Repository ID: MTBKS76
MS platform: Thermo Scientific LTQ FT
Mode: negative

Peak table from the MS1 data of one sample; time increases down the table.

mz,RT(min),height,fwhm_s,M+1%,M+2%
328.119,32.50,1.3e5,18,20,-
374.125,32.50,7.9e4,18,18,-
1166.529,32.56,3.0e5,10,60,24
1120.521,32.56,2.7e5,12,59,20
1188.513,32.59,6.8e4,9,62,21
505.136,32.72,2.8e5,13,26,4
1096.558,32.80,1.4e5,9,56,22
579.173,32.85,3.6e5,14,30,5
949.468,32.88,1.6e5,11,46,14
625.179,32.88,1.2e5,12,30,7
1152.544,32.90,4.1e6,9,57,22
1106.542,32.90,1.4e5,9,56,18
1142.516,32.90,1.3e5,8,51,43
1220.537,32.93,3.8e5,12,57,24
1326.515,32.93,1.3e5,11,64,77
565.157,32.95,1.4e6,15,26,5
611.163,32.95,7.0e5,14,32,7
785.128,32.95,1.1e5,15,36,58
679.151,32.98,1.8e5,15,34,8
633.145,32.98,7.1e4,15,30,-
601.134,32.98,5.8e4,17,30,22
1298.608,33.00,1.7e5,9,64,27
449.110,33.11,1.0e5,13,22,-
965.297,33.19,4.4e5,11,49,16
535.110,33.22,5.5e5,13,26,5
491.120,33.22,1.9e5,14,25,4
603.098,33.22,6.5e4,14,29,4
1389.624,33.38,6.2e4,11,72,30
917.238,33.40,4.6e5,12,46,14
1120.519,33.52,1.4e5,10,77,-
1234.515,33.52,1.2e5,10,64,24
449.109,33.52,1.0e5,15,22,-
1166.523,33.54,1.7e6,11,61,21
993.879,33.54,1.1e5,10,94,-
883.231,33.54,5.4e4,12,45,16
447.094,33.57,8.8e4,11,19,-
1210.940,33.57,6.1e4,10,113,-
881.216,33.59,9.8e4,11,39,-
548.111,33.59,5.8e4,23,23,-
865.222,33.63,3.3e5,12,48,-
431.099,33.63,2.8e5,12,21,-
867.237,33.66,8.5e5,13,46,13
655.081,33.66,1.9e5,21,30,-
867.739,33.66,1.2e5,12,20,-
1084.299,33.66,7.8e4,9,100,-
433.114,33.68,1.5e6,17,22,2
887.227,33.68,7.1e5,12,45,14
913.243,33.68,4.8e5,13,51,15
271.061,33.68,4.4e5,17,15,-
547.108,33.68,2.3e5,23,-,-
1094.294,33.68,4.9e4,6,68,-
501.102,33.68,4.9e4,24,31,-
479.120,33.70,1.1e6,19,23,4
933.235,33.70,1.0e5,12,56,-
981.232,33.70,9.7e4,16,51,17
469.091,33.70,6.7e4,20,22,-
653.084,33.72,3.0e5,21,30,-
949.466,33.74,1.6e6,11,48,15
1017.456,33.74,1.0e5,9,47,15
782.225,33.74,8.5e4,26,46,-
949.244,33.74,7.4e4,13,53,20
757.200,33.76,6.1e4,13,45,-
515.120,33.81,1.4e5,19,27,-
449.110,33.99,2.3e5,15,22,2
495.115,33.99,1.0e5,14,24,5
779.317,34.08,4.7e4,14,40,-
1387.605,34.14,4.9e4,11,72,-
931.253,34.16,4.9e5,11,47,15
463.125,34.27,2.1e5,15,24,4
509.131,34.27,1.7e5,15,23,5
301.072,34.27,4.9e4,15,15,-
683.095,34.27,4.9e4,15,34,60
733.322,34.30,4.7e4,17,68,-
1391.633,34.33,1.0e5,10,62,26
718.316,34.33,5.1e4,12,69,-
839.263,34.36,5.7e4,10,41,11
404.081,34.41,8.6e4,12,19,4
283.061,34.44,5.4e4,10,16,-
511.183,34.55,4.9e4,16,27,4
1180.578,34.65,4.8e4,10,63,29
1389.612,34.71,5.9e5,10,70,55
717.308,34.71,2.5e5,11,68,-
1457.610,34.71,1.0e5,11,77,66
1343.603,34.71,6.1e4,13,76,-
911.367,34.74,6.6e4,11,90,-
929.366,34.74,4.6e4,9,83,-
1211.570,34.77,1.3e5,11,60,-
1257.577,34.81,1.2e5,11,58,-
1213.586,34.81,1.0e5,18,52,20
1345.623,34.83,6.1e4,26,65,28
912.877,34.89,6.3e4,15,-,-
501.102,34.89,6.2e4,15,22,-
433.114,34.91,5.7e5,13,21,3
515.120,34.91,5.2e5,15,24,4
479.120,34.91,2.7e5,13,23,3
653.085,34.91,5.9e4,13,30,62
353.088,34.91,4.8e4,15,15,-
949.301,34.94,1.4e5,11,50,16
907.292,35.28,1.1e5,11,45,16
749.158,35.31,1.6e5,13,34,9
641.175,35.31,7.6e4,13,32,8
595.169,35.31,5.8e4,13,29,7
681.168,35.33,1.6e6,13,33,9
637.179,35.33,2.3e5,13,30,7
901.246,35.36,1.9e5,12,46,14
1094.546,35.36,9.0e4,12,60,21
933.474,35.54,6.5e4,11,49,14
871.233,35.67,4.1e5,12,44,14
449.110,35.70,2.0e5,14,22,3
921.270,35.75,3.5e5,12,45,15
811.232,35.91,1.0e5,12,38,10
565.157,35.97,5.0e4,13,29,-
757.201,36.30,7.7e4,14,37,9
1097.544,36.34,6.4e4,18,52,21
732.316,36.37,7.2e4,11,75,-
691.320,36.41,7.8e4,11,34,8
1240.605,36.58,6.5e4,11,66,25
603.280,36.61,8.2e4,14,25,6
845.217,36.64,5.9e5,13,42,12
1088.496,36.67,8.3e4,11,58,24
1076.531,36.74,3.8e5,10,56,20
1257.581,36.81,7.1e4,10,66,51
757.200,36.81,5.5e4,12,40,11
782.225,36.83,1.0e5,17,39,11
867.237,36.85,6.9e5,9,48,13
653.084,36.85,2.9e5,17,34,63
913.244,36.85,8.8e4,9,46,16
479.120,36.87,1.5e6,14,23,4
433.114,36.87,1.3e6,15,23,3
547.108,36.87,3.3e5,17,25,4
271.061,36.87,1.6e5,15,16,-
501.102,36.87,8.5e4,17,23,-
469.091,36.87,5.9e4,17,19,29
1136.552,36.92,4.4e5,11,57,22
825.249,37.02,6.5e4,12,42,10
1108.559,37.15,1.9e5,12,58,20
677.285,37.27,1.1e5,12,38,8
1078.549,37.41,1.4e5,10,55,17
431.099,37.46,9.3e4,11,22,-
587.103,37.48,1.9e5,20,25,5
519.115,37.51,1.3e6,18,25,5
475.125,37.51,6.0e5,17,25,-
739.086,37.51,5.5e4,17,31,56
1039.239,37.53,5.1e5,9,52,17
1061.222,37.53,1.2e5,12,52,19
953.237,37.57,1.4e6,11,51,15
953.740,37.57,7.2e4,8,32,-
905.275,37.57,5.5e4,12,57,-
271.061,37.59,2.8e5,18,15,-
1021.226,37.59,4.5e4,11,50,-
910.238,37.62,6.0e4,10,104,-
469.091,37.62,5.3e4,12,-,-
433.114,37.64,1.8e6,11,22,3
867.237,37.64,1.4e6,11,48,14
479.120,37.64,1.2e6,12,23,4
653.084,37.64,2.9e5,14,31,58
547.108,37.64,2.0e5,12,28,-
782.225,37.64,1.2e5,15,44,9
867.740,37.64,6.1e4,8,-,-
650.176,37.64,5.1e4,8,65,-
501.102,37.66,1.1e5,11,24,-
1166.952,37.71,4.6e4,6,92,-
1466.650,37.73,6.2e4,10,96,41
1032.541,37.76,2.0e5,12,51,19
1114.468,37.76,5.9e4,13,54,-
1112.469,37.76,5.0e4,13,47,-
1078.544,37.79,7.7e6,10,57,20
1252.514,37.79,2.6e5,12,58,80
1068.517,37.79,2.1e5,10,56,47
1122.575,37.79,6.8e4,10,62,-
1136.552,37.79,6.4e4,10,48,-
1140.470,37.79,4.5e4,12,58,54
1146.537,37.81,7.3e5,12,58,20
1208.509,37.81,6.2e4,12,54,31
1214.525,37.86,4.7e4,15,-,-
549.126,38.00,1.6e5,15,26,5
505.136,38.00,7.0e4,14,25,-
493.230,38.00,5.6e4,11,24,-
1150.534,38.09,5.5e4,18,58,20
1180.541,38.23,5.8e5,11,59,23
1248.536,38.23,8.1e4,9,57,23
825.248,38.38,2.9e6,13,41,12
939.245,38.38,2.0e5,11,42,12
861.228,38.38,7.4e4,11,46,34
1045.223,38.38,6.4e4,11,46,76
893.239,38.38,6.1e4,11,38,12
987.320,38.48,1.2e5,11,53,17
757.202,38.75,1.0e5,12,41,11
829.223,38.78,1.8e5,14,44,13
551.158,38.78,7.0e4,14,32,6
777.322,39.22,1.1e5,13,38,10
611.142,39.26,4.0e5,15,32,7
611.141,39.64,3.2e5,14,32,7
449.110,40.13,2.1e5,13,22,3
1092.565,40.20,1.2e5,10,59,22
701.304,40.42,5.9e4,12,38,8
519.115,40.45,6.8e5,17,27,5
475.125,40.47,1.4e5,15,22,4
587.103,40.47,8.7e4,15,28,5
809.252,40.53,7.9e5,10,39,11
